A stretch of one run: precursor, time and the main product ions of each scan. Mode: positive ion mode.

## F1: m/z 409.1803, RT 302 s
75.000[50] | 76.993[29] | 99.082[27] | 104.025[198] | 104.063[29] | 106.024[64] | 107.024[26] | 118.042[1000] | 118.098[25] | 119.046[77] | 120.039[202] | 121.040[25] | 124.080[29] | 127.043[30] | 129.070[50] | 145.063[33] | 229.063[43] | 268.107[30] | 306.162[282] | 307.165[67] | 308.158[91] | 309.161[30] | 316.853[30] | 327.930[25] | 333.351[31] | 373.205[27] | 407.243[39] | 409.180[597]

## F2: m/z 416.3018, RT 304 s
119.080[144] | 120.036[139] | 123.079[149] | 161.134[149] | 162.017[144] | 171.135[158] | 176.097[149] | 183.170[218] | 197.109[158] | 237.094[163] | 240.229[1000] | 241.230[139] | 241.846[188] | 254.856[158] | 257.850[149] | 262.053[163] | 277.079[153] | 283.125[153] | 309.170[153] | 312.113[139] | 312.285[173] | 325.790[178] | 359.865[149] | 360.867[183] | 382.671[139] | 391.183[139] | 400.119[149] | 416.306[510]

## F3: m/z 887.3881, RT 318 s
206.937[109] | 277.096[67] | 304.119[70] | 308.249[67] | 311.120[105] | 313.117[77] | 313.330[93] | 339.107[70] | 351.192[70] | 352.280[102] | 367.172[131] | 389.068[80] | 391.141[77] | 434.269[93] | 547.045[77] | 559.326[80] | 599.260[93] | 617.366[86] | 620.338[99] | 637.206[73] | 639.294[83] | 666.069[73] | 671.214[73] | 840.205[89] | 866.388[73] | 868.482[86] | 872.924[77] | 887.390[1000]

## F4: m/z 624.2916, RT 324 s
99.110[34] | 142.932[42] | 149.058[39] | 172.944[32] | 206.966[36] | 209.117[37] | 223.029[33] | 290.010[32] | 309.123[32] | 310.104[33] | 310.178[1000] | 311.073[41] | 311.130[168] | 311.182[141] | 312.137[58] | 312.195[70] | 337.041[32] | 337.105[583] | 337.149[48] | 338.107[90] | 339.121[37] | 369.235[38] | 393.089[39] | 439.093[38] | 470.188[42] | 621.234[49] | 621.350[33] | 622.224[42]

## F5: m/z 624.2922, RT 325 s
85.097[106] | 149.095[128] | 190.955[106] | 194.083[119] | 242.116[102] | 259.145[133] | 260.139[102] | 301.105[128] | 310.177[1000] | 311.122[106] | 323.108[115] | 323.144[106] | 337.105[526] | 338.096[106] | 339.103[142] | 341.126[115] | 348.976[173] | 391.145[106] | 437.233[111] | 447.272[102] | 459.373[115] | 540.021[106] | 560.768[133] | 576.721[137] | 606.013[119] | 608.290[142] | 622.269[106] | 622.398[133]

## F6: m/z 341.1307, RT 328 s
109.094[143] | 136.919[155] | 151.147[248] | 167.104[193] | 172.917[161] | 190.953[503] | 208.964[130] | 209.173[124] | 240.230[615] | 254.218[348] | 266.928[137] | 278.286[155] | 288.267[199] | 291.264[137] | 305.118[168] | 306.278[416] | 308.294[1000] | 309.221[130] | 309.284[143] | 313.924[168] | 323.115[205] | 325.245[130] | 326.208[130] | 337.103[130] | 339.150[143] | 339.183[174] | 339.244[646] | 341.131[484]

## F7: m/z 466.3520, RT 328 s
85.032[168] | 95.083[168] | 124.084[144] | 139.073[138] | 141.003[222] | 144.108[156] | 160.041[144] | 161.139[156] | 173.140[168] | 177.040[156] | 189.170[186] | 191.180[144] | 196.124[138] | 208.165[222] | 230.952[180] | 249.141[144] | 255.210[174] | 257.221[150] | 260.133[198] | 301.084[144] | 310.844[144] | 311.892[162] | 355.216[144] | 443.179[168] | 453.107[156] | 463.252[192] | 464.318[156] | 466.354[1000]

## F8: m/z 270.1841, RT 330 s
111.119[154] | 118.074[100] | 144.104[181] | 165.128[177] | 176.151[149] | 186.058[122] | 202.082[122] | 217.197[81] | 226.120[118] | 226.226[72] | 234.294[158] | 240.136[100] | 241.067[136] | 241.141[109] | 242.203[91] | 254.251[113] | 270.186[1000]

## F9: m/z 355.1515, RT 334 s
85.094[34] | 91.053[85] | 142.937[172] | 175.135[103] | 195.169[88] | 223.133[72] | 239.111[53] | 244.231[72] | 251.859[63] | 273.107[66] | 275.191[85] | 275.257[41] | 282.279[75] | 290.848[69] | 295.246[63] | 311.197[60] | 312.716[91] | 335.165[88] | 335.219[56] | 336.190[53] | 338.304[60] | 344.877[66] | 353.140[56] | 353.167[75] | 353.266[66] | 353.316[60] | 355.154[1000]

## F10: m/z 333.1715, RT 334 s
125.138[90] | 127.109[48] | 155.115[118] | 189.111[131] | 191.106[66] | 219.171[93] | 227.183[69] | 233.186[62] | 252.741[125] | 253.215[1000] | 253.283[42] | 254.217[163] | 255.109[48] | 255.218[111] | 263.245[42] | 273.183[69] | 276.156[90] | 288.188[45] | 295.164[104] | 313.227[69] | 324.162[73] | 331.153[93] | 331.207[86]

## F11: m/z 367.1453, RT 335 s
98.975[216] | 195.105[203] | 213.105[170] | 223.140[359] | 225.147[170] | 225.179[177] | 241.147[392] | 243.161[274] | 251.025[177] | 255.153[261] | 257.733[177] | 259.159[301] | 261.143[190] | 261.174[177] | 268.274[177] | 269.183[307] | 270.186[170] | 277.167[177] | 287.189[438] | 305.159[196] | 305.199[863] | 305.340[190] | 306.200[177] | 323.170[268] | 348.258[203] | 349.131[183] | 359.161[229] | 367.147[1000]

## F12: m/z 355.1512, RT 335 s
117.090[86] | 136.921[101] | 142.938[281] | 144.944[83] | 179.113[101] | 214.056[72] | 252.276[54] | 259.154[79] | 263.061[86] | 275.211[76] | 275.257[108] | 338.304[94] | 349.103[61] | 353.151[83] | 353.346[76] | 355.152[1000]

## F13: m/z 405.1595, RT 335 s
189.036[203] | 195.136[260] | 211.095[260] | 221.145[244] | 235.133[244] | 239.080[228] | 241.104[285] | 243.166[244] | 269.178[187] | 273.070[219] | 283.106[276] | 283.133[219] | 287.192[260] | 287.269[195] | 303.158[1000] | 304.164[350] | 305.180[211] | 344.182[398] | 349.129[228] | 349.233[301] | 350.182[276] | 363.119[203] | 367.149[301] | 383.134[203] | 385.111[228] | 385.163[228] | 386.179[358] | 398.999[203]

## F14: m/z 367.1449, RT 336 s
91.051[160] | 150.135[147] | 169.027[113] | 192.881[113] | 194.172[113] | 216.974[156] | 225.133[118] | 225.153[416] | 237.021[130] | 240.132[160] | 241.148[256] | 243.165[260] | 244.162[189] | 246.174[113] | 259.156[202] | 261.175[206] | 269.180[336] | 285.123[147] | 287.148[122] | 287.188[924] | 289.203[122] | 289.298[118] | 305.204[206] | 309.225[139] | 323.212[227] | 345.192[122] | 365.231[277] | 367.144[1000]

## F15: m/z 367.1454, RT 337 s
98.973[142] | 123.115[197] | 223.111[142] | 225.154[266] | 241.125[138] | 241.151[390] | 243.163[395] | 244.169[133] | 259.159[248] | 260.169[170] | 261.173[335] | 264.212[128] | 268.260[133] | 269.180[234] | 271.178[174] | 279.181[174] | 287.187[1000] | 288.195[339] | 303.182[138] | 305.198[298] | 306.203[330] | 307.229[138] | 309.168[138] | 311.213[156] | 344.873[193] | 350.135[161] | 365.228[206] | 367.145[688]

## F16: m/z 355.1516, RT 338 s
83.043[120] | 114.090[111] | 142.942[79] | 161.129[38] | 167.119[120] | 194.102[61] | 201.123[67] | 214.254[61] | 235.139[102] | 245.227[38] | 248.296[64] | 253.190[50] | 275.200[47] | 297.202[70] | 297.254[53] | 307.246[79] | 337.274[47] | 349.954[64] | 353.157[102] | 355.151[1000]

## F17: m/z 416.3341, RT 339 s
85.029[99] | 129.099[203] | 144.094[116] | 146.051[70] | 153.127[128] | 166.132[161] | 181.064[120] | 204.122[62] | 215.144[74] | 247.040[62] | 267.058[112] | 269.224[66] | 292.106[91] | 297.186[99] | 310.199[66] | 337.125[91] | 357.261[74] | 367.336[95] | 370.315[116] | 376.156[190] | 378.140[54] | 379.271[120] | 385.048[95] | 386.183[103] | 397.234[66] | 414.282[112] | 414.339[58] | 416.337[1000]

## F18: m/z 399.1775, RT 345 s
85.028[53] | 116.077[39] | 133.098[36] | 142.937[44] | 158.050[36] | 161.119[53] | 166.127[35] | 197.063[48] | 198.118[43] | 267.153[37] | 268.254[39] | 282.281[205] | 296.295[62] | 314.214[35] | 319.290[40] | 326.230[47] | 335.239[39] | 345.240[44] | 350.190[33] | 365.152[33] | 370.267[36] | 371.263[68] | 380.319[39] | 381.225[50] | 392.020[40] | 397.176[39] | 397.317[65] | 399.178[1000]

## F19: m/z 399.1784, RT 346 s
85.023[42] | 123.075[23] | 128.065[23] | 142.939[76] | 144.937[26] | 160.950[22] | 210.893[23] | 261.146[23] | 272.324[25] | 281.180[30] | 282.246[26] | 282.252[25] | 282.280[90] | 283.194[32] | 296.290[25] | 304.301[30] | 330.225[28] | 337.232[25] | 347.171[25] | 364.221[23] | 369.275[37] | 370.274[23] | 381.167[28] | 392.688[33] | 397.128[30] | 397.187[28] | 397.315[37] | 399.178[1000]

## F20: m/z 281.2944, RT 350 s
145.100[80] | 164.905[56] | 172.046[84] | 203.082[37] | 224.175[50] | 224.235[37] | 228.156[50] | 239.067[48] | 281.295[1000]

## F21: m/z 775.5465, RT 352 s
117.087[61] | 153.141[59] | 173.139[65] | 175.133[96] | 176.117[90] | 233.168[86] | 271.175[61] | 296.294[908] | 297.300[308] | 319.279[63] | 336.303[78] | 341.267[1000] | 342.269[300] | 343.269[61] | 347.278[63] | 363.337[108] | 366.333[63] | 398.316[63] | 399.179[94] | 399.358[588] | 400.362[149] | 421.175[94] | 421.222[455] | 421.340[633] | 422.227[84] | 422.345[122] | 423.223[63] | 695.467[59]

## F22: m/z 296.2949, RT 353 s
187.143[93] | 205.085[67] | 240.232[111] | 275.924[144] | 277.213[81] | 279.202[59] | 279.229[85] | 280.135[78] | 291.926[81] | 294.312[74] | 296.295[1000]

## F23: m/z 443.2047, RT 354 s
89.061[18] | 107.005[16] | 118.087[18] | 130.060[22] | 142.939[33] | 142.958[17] | 175.048[14] | 193.067[23] | 195.125[25] | 231.159[14] | 242.150[15] | 257.007[15] | 257.129[19] | 261.175[14] | 262.180[20] | 268.264[15] | 275.186[15] | 276.197[14] | 288.144[15] | 290.896[16] | 301.278[14] | 363.250[50] | 363.309[48] | 379.227[15] | 431.316[16] | 441.189[22] | 441.219[15] | 443.205[1000]

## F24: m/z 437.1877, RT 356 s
156.075[110] | 201.078[94] | 223.135[187] | 225.152[147] | 241.145[177] | 243.117[99] | 243.163[144] | 244.167[104] | 259.164[131] | 261.172[275] | 269.176[262] | 287.191[227] | 299.748[99] | 300.014[94] | 313.203[270] | 314.203[112] | 331.216[358] | 332.215[131] | 341.265[682] | 342.264[126] | 357.229[283] | 357.366[96] | 373.232[150] | 375.243[455] | 376.242[206] | 421.174[107] | 421.221[233] | 437.186[1000]

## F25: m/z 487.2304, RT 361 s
89.058[28] | 113.130[16] | 133.086[87] | 134.091[15] | 142.940[33] | 177.111[40] | 228.152[14] | 239.147[131] | 239.229[14] | 257.248[28] | 301.271[15] | 302.281[17] | 319.220[16] | 367.287[43] | 368.286[22] | 383.277[20] | 405.251[26] | 407.336[721] | 407.415[17] | 408.340[217] | 409.339[30] | 484.712[14] | 485.207[28] | 487.231[1000]

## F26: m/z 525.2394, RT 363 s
184.073[91] | 207.053[39] | 225.150[69] | 226.157[43] | 233.069[105] | 241.145[38] | 243.165[89] | 251.081[74] | 261.175[63] | 269.179[28] | 287.188[91] | 288.199[29] | 289.198[29] | 313.205[89] | 323.218[31] | 331.215[78] | 357.223[38] | 375.237[55] | 385.294[69] | 401.256[67] | 419.268[45] | 443.331[38] | 444.337[38] | 445.284[274] | 446.286[94] | 522.351[52] | 523.360[45] | 525.241[1000]

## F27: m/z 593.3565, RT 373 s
89.058[51] | 97.097[40] | 113.124[38] | 131.068[36] | 133.084[156] | 133.103[50] | 175.079[23] | 177.111[71] | 190.127[26] | 199.100[27] | 213.224[42] | 257.071[26] | 257.252[52] | 291.198[25] | 293.210[27] | 301.267[29] | 309.209[41] | 327.200[51] | 436.342[24] | 495.389[666] | 496.392[117] | 497.401[85] | 512.419[306] | 513.415[116] | 514.404[28] | 517.371[1000] | 525.234[24] | 590.238[24]

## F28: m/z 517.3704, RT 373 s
123.046[164] | 159.078[131] | 162.020[140] | 178.115[122] | 185.116[159] | 189.118[122] | 197.021[164] | 203.142[150] | 227.107[140] | 227.128[126] | 287.181[103] | 302.278[112] | 305.019[126] | 305.921[117] | 309.319[107] | 317.158[145] | 319.197[107] | 323.047[107] | 339.205[117] | 369.227[122] | 424.485[154] | 441.336[131] | 461.317[150] | 481.355[131] | 496.684[135] | 499.364[112] | 500.362[103] | 517.369[1000]

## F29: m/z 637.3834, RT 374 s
99.080[232] | 101.095[95] | 115.074[195] | 117.093[124] | 118.097[49] | 133.086[155] | 157.122[927] | 158.123[57] | 159.138[46] | 175.134[116] | 177.110[109] | 187.040[38] | 215.162[335] | 216.165[44] | 233.174[129] | 257.241[41] | 273.203[91] | 309.199[48] | 539.415[562] | 540.326[42] | 540.420[177] | 541.422[65] | 556.441[277] | 557.445[75] | 561.395[1000] | 635.282[62] | 635.365[42] | 635.435[83]

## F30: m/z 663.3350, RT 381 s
133.088[14] | 235.200[8] | 237.156[8] | 239.085[19] | 240.109[11] | 287.149[12] | 313.191[10] | 345.053[10] | 363.248[13] | 410.759[10] | 415.247[10] | 455.337[9] | 499.362[11] | 500.362[8] | 531.259[18] | 543.386[163] | 544.387[44] | 545.396[13] | 559.375[9] | 563.399[11] | 565.418[9] | 575.274[13] | 583.386[13] | 583.443[44] | 584.444[12] | 661.381[11] | 661.448[90] | 663.336[1000]

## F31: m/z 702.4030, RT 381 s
177.109[25] | 189.045[45] | 215.068[25] | 233.071[79] | 251.074[34] | 277.095[42] | 303.111[24] | 327.155[27] | 347.138[34] | 357.235[47] | 375.244[29] | 376.240[33] | 401.252[38] | 529.346[26] | 533.330[24] | 577.356[33] | 578.365[29] | 587.408[79] | 605.330[36] | 605.343[29] | 605.423[1000] | 605.498[24] | 606.427[317] | 607.431[89] | 608.440[27] | 619.436[27] | 621.391[42] | 622.391[43]

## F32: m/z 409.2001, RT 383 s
89.060[364] | 133.098[245] | 169.198[182] | 172.949[161] | 177.109[252] | 183.082[196] | 193.014[203] | 197.043[147] | 219.124[224] | 221.080[182] | 223.133[252] | 285.174[147] | 287.141[231] | 349.158[217] | 351.186[147] | 358.214[210] | 358.248[217] | 358.720[189] | 370.185[189] | 388.892[210] | 390.307[168] | 393.232[154] | 393.335[168] | 402.152[161] | 405.200[266] | 406.701[252] | 407.195[539] | 409.204[1000]

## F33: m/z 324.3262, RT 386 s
99.080[25] | 135.121[57] | 160.808[64] | 167.145[66] | 199.086[62] | 225.130[41] | 260.242[39] | 265.119[37] | 267.267[43] | 279.155[64] | 304.230[37] | 307.141[50] | 307.909[37] | 322.225[57] | 324.325[1000]

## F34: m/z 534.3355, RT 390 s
99.080[484] | 101.097[262] | 117.092[1000] | 118.094[312] | 157.127[262] | 175.134[639] | 209.077[279] | 214.155[320] | 233.177[402] | 234.172[320] | 291.181[254] | 349.254[361] | 375.159[262] | 384.193[344] | 387.294[295] | 407.300[279] | 435.278[295] | 439.752[271] | 451.354[303] | 479.304[295] | 507.286[279] | 513.327[271] | 527.108[262] | 531.245[385] | 531.334[434] | 531.389[475] | 532.369[320] | 534.336[976]

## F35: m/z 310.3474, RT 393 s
119.085[77] | 126.981[66] | 127.073[30] | 139.050[73] | 209.195[57] | 233.110[57] | 268.275[66] | 270.325[68] | 279.160[61] | 283.163[43] | 290.855[36] | 293.170[46] | 301.092[64] | 308.337[46] | 310.348[1000]

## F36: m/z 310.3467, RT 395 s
99.040[80] | 99.080[102] | 139.002[73] | 165.125[89] | 207.049[67] | 209.085[61] | 231.101[70] | 251.075[48] | 270.290[86] | 270.319[150] | 271.317[89] | 289.183[73] | 295.249[118] | 303.113[80] | 306.116[57] | 308.360[67] | 310.348[1000]

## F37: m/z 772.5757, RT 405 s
97.068[54] | 99.079[105] | 115.079[173] | 117.092[96] | 157.123[233] | 158.126[89] | 175.138[49] | 180.074[51] | 185.133[77] | 189.078[56] | 215.164[220] | 272.208[58] | 291.080[49] | 318.164[52] | 331.249[75] | 359.222[58] | 380.216[61] | 411.273[51] | 429.209[56] | 445.236[131] | 456.243[52] | 457.296[63] | 483.356[65] | 537.439[59] | 563.433[52] | 735.484[170] | 756.559[66] | 772.582[1000]

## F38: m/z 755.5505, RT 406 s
99.081[298] | 101.097[38] | 115.076[66] | 117.091[120] | 133.085[21] | 157.123[1000] | 158.127[114] | 159.139[52] | 175.134[138] | 215.165[278] | 216.168[48] | 233.175[113] | 234.178[31] | 251.182[21] | 273.206[111] | 274.213[24] | 291.216[65] | 309.230[28] | 331.251[69] | 332.254[22] | 349.261[25] | 367.271[34] | 425.216[83] | 425.307[28] | 426.222[21] | 427.213[204] | 428.212[34] | 755.554[82]

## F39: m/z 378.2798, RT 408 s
99.081[155] | 115.078[217] | 117.092[907] | 117.113[174] | 118.080[205] | 175.133[1000] | 176.132[174] | 186.137[137] | 193.152[124] | 227.074[242] | 233.155[118] | 233.180[137] | 234.190[168] | 235.173[149] | 235.225[118] | 251.185[155] | 259.241[112] | 267.195[112] | 270.310[137] | 291.201[193] | 293.162[112] | 304.265[193] | 307.162[137] | 325.080[143] | 349.255[149] | 363.305[118] | 368.367[124] | 376.697[186]

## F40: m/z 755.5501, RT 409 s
99.080[222] | 101.096[73] | 115.075[103] | 117.090[87] | 133.085[45] | 157.123[1000] | 158.126[76] | 175.131[96] | 215.164[359] | 216.168[49] | 233.174[126] | 251.185[24] | 273.206[128] | 291.217[55] | 309.225[32] | 331.250[22] | 349.258[43] | 350.263[23] | 407.301[21] | 425.310[30] | 447.331[27] | 465.349[31] | 483.349[21] | 523.382[21] | 755.548[67]

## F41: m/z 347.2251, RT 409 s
90.068[73] | 101.094[54] | 107.094[56] | 111.075[60] | 115.004[69] | 132.043[54] | 133.089[58] | 173.050[163] | 173.077[60] | 174.088[67] | 177.170[56] | 183.096[63] | 203.082[79] | 203.113[171] | 204.057[67] | 213.064[84] | 223.127[63] | 231.094[77] | 233.100[65] | 239.165[79] | 249.097[94] | 249.129[60] | 250.113[60] | 261.144[161] | 289.134[81] | 307.143[142] | 341.181[67] | 347.227[1000]

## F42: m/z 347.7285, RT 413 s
81.032[65] | 89.061[69] | 90.063[71] | 117.091[74] | 133.086[93] | 151.029[69] | 151.099[208] | 170.995[65] | 174.090[130] | 187.067[97] | 191.069[87] | 202.095[67] | 203.111[448] | 205.090[65] | 213.072[123] | 223.127[71] | 231.088[232] | 232.133[134] | 234.135[74] | 249.099[100] | 261.153[158] | 289.128[84] | 290.164[84] | 307.142[104] | 318.203[95] | 319.200[71] | 331.263[67] | 347.728[1000]

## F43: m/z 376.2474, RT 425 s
115.111[53] | 154.074[33] | 171.042[31] | 173.049[56] | 174.091[59] | 191.058[40] | 194.099[31] | 202.122[36] | 203.111[209] | 204.105[35] | 209.071[48] | 213.055[30] | 229.077[28] | 231.152[38] | 232.129[78] | 249.077[31] | 249.102[43] | 261.165[30] | 289.131[81] | 301.157[29] | 307.133[40] | 309.200[35] | 345.198[31] | 347.174[130] | 347.231[29] | 348.174[30] | 349.180[36] | 376.249[1000]

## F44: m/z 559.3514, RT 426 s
89.060[110] | 130.970[77] | 133.086[327] | 197.230[119] | 205.136[77] | 240.158[86] | 275.190[95] | 283.151[83] | 283.176[232] | 283.212[86] | 285.176[74] | 285.246[98] | 285.283[173] | 289.118[80] | 307.113[68] | 329.312[95] | 365.144[80] | 379.747[86] | 391.270[74] | 437.332[68] | 439.342[71] | 461.354[128] | 479.392[1000] | 480.397[202] | 481.407[77] | 497.310[74] | 555.038[119] | 557.259[107]

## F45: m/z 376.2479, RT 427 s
125.056[29] | 174.092[31] | 182.099[25] | 191.062[40] | 203.112[135] | 204.118[31] | 205.076[26] | 205.104[62] | 229.077[26] | 231.091[43] | 231.137[25] | 232.133[77] | 234.130[28] | 245.102[29] | 249.104[82] | 250.104[26] | 257.102[29] | 261.090[25] | 289.133[35] | 307.142[64] | 309.697[33] | 319.079[25] | 345.172[24] | 347.174[108] | 347.229[91] | 347.704[25] | 348.294[24] | 376.246[1000]

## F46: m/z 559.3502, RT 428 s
133.085[121] | 135.118[202] | 143.001[121] | 161.012[126] | 172.077[162] | 175.126[162] | 177.115[354] | 221.142[162] | 231.196[106] | 241.239[141] | 247.045[187] | 283.171[177] | 283.206[182] | 329.298[121] | 330.307[121] | 357.234[172] | 363.274[116] | 439.339[121] | 449.320[136] | 479.392[1000] | 480.328[136] | 480.394[146] | 481.403[354] | 484.256[151] | 541.413[106] | 554.695[187] | 555.029[157] | 557.394[146]

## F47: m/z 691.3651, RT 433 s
89.061[18] | 133.089[22] | 175.134[11] | 177.120[13] | 239.090[16] | 283.112[15] | 287.148[20] | 331.325[12] | 363.130[10] | 391.279[15] | 397.162[10] | 397.258[10] | 416.018[12] | 417.337[11] | 483.372[16] | 549.380[11] | 567.394[12] | 571.416[155] | 572.380[16] | 572.417[46] | 573.423[25] | 587.433[15] | 589.425[12] | 611.408[15] | 611.477[45] | 612.478[10] | 687.354[11] | 691.365[1000]

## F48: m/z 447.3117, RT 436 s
81.031[204] | 81.064[49] | 99.081[331] | 101.097[85] | 115.076[138] | 115.094[63] | 117.091[605] | 118.095[133] | 157.123[1000] | 158.126[142] | 175.133[589] | 177.124[45] | 206.138[72] | 215.164[250] | 216.168[43] | 233.175[292] | 273.166[52] | 273.205[83] | 291.215[105] | 294.956[52] | 295.187[84] | 331.251[117] | 349.264[56] | 369.301[88] | 371.243[95] | 411.278[58] | 425.311[74] | 429.281[146]

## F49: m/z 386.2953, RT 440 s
77.059[30] | 78.064[33] | 97.068[32] | 97.100[48] | 99.078[91] | 101.095[87] | 115.076[102] | 115.112[422] | 116.081[34] | 116.116[29] | 116.928[37] | 117.091[1000] | 118.094[100] | 135.103[78] | 173.154[212] | 174.158[88] | 175.132[646] | 176.135[50] | 233.175[357] | 233.246[31] | 234.175[111] | 235.185[40] | 291.214[84] | 292.215[31] | 309.227[55] | 338.303[29] | 349.268[59] | 365.285[30]

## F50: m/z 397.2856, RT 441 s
81.031[56] | 82.034[32] | 99.080[40] | 101.095[54] | 115.075[64] | 115.112[427] | 116.115[95] | 117.091[1000] | 117.129[30] | 118.094[103] | 135.107[35] | 173.106[34] | 173.154[278] | 174.159[84] | 175.134[502] | 185.138[38] | 215.125[59] | 231.193[90] | 233.174[289] | 291.220[129] | 292.221[53] | 309.228[38] | 349.262[45] | 350.269[39] | 367.271[33] | 368.277[51] | 369.260[36] | 371.242[43]

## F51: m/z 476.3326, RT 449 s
81.031[286] | 81.071[60] | 99.081[645] | 101.097[166] | 115.076[215] | 117.091[855] | 118.095[88] | 157.122[1000] | 158.126[182] | 159.137[107] | 175.134[571] | 176.137[90] | 206.142[81] | 215.163[172] | 233.175[569] | 234.178[83] | 235.157[57] | 251.049[69] | 251.185[66] | 273.208[170] | 291.216[198] | 295.189[60] | 349.262[71] | 367.272[74] | 371.241[76] | 407.293[65] | 429.279[129] | 469.314[60]

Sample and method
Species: Homo sapiens
Acquired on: maXis
Clinical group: healthy
Material: skin swab, armpit
Method: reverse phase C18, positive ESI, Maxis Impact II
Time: Week 7
Title: Lululemon clothes study
Repository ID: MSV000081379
